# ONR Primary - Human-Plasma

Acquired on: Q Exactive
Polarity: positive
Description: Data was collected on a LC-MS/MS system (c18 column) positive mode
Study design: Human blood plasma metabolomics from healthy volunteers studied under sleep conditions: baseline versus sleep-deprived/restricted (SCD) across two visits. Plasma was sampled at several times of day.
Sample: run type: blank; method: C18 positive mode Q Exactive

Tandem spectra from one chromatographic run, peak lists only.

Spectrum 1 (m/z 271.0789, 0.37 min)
84.9597 11
93.0422 8
192.9111 11
248.9006 7
271.0782 100

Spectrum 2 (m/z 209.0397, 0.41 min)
84.9597 68
102.9700 7
136.1457 6
143.9974 24
209.0396 100

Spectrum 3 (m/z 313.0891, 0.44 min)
145.8837 7
248.8998 13
266.9112 13
313.0887 100

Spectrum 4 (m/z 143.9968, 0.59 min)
56.9652 1
78.9971 1
84.9597 100
97.0076 16
102.0128 1
102.9702 26
120.0235 37
120.9806 14
121.9661 2
122.0191 43

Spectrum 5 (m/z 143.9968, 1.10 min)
56.9652 3
78.9973 1
84.9597 100
97.0076 14
102.0129 2
102.9702 25
120.0235 34
120.9808 10
121.9659 3
122.0191 39

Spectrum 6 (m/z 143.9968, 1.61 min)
56.9653 3
78.9971 3
84.9597 100
97.0075 12
102.0130 1
102.9702 23
120.0235 37
120.9808 15
121.9662 1
122.0191 41

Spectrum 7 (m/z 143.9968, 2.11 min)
56.9652 3
60.9582 1
71.9523 1
78.9974 3
84.9598 100
97.0076 21
102.0129 4
102.9481 2
102.9703 29
120.0235 50
120.9807 9
121.0267 1
121.9660 4
122.0192 58
143.9966 1

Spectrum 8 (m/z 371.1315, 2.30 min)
133.0856 8
139.1470 8
210.1491 29
354.2376 9
371.1322 100

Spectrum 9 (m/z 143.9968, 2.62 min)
56.9653 2
60.9580 4
60.9869 1
71.9523 1
78.9972 4
79.0180 2
84.9598 100
88.0233 1
97.0075 25
102.0129 2
102.9701 24
120.0235 58
120.9808 12
121.0273 1
121.9660 5
122.0192 83
138.9911 1

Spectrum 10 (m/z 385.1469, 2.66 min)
102.0912 5
116.8528 4
220.1336 26
221.1366 6
317.9860 4
332.0016 4
346.9886 4
385.1470 100

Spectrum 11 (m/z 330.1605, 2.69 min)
53.6088 14
58.7541 18
62.2840 15
72.7761 15
255.6470 20
330.1596 100

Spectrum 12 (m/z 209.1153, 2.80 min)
55.0594 6
84.9596 56
102.9704 16
122.0832 8
143.9968 9
149.0599 16
209.1134 100
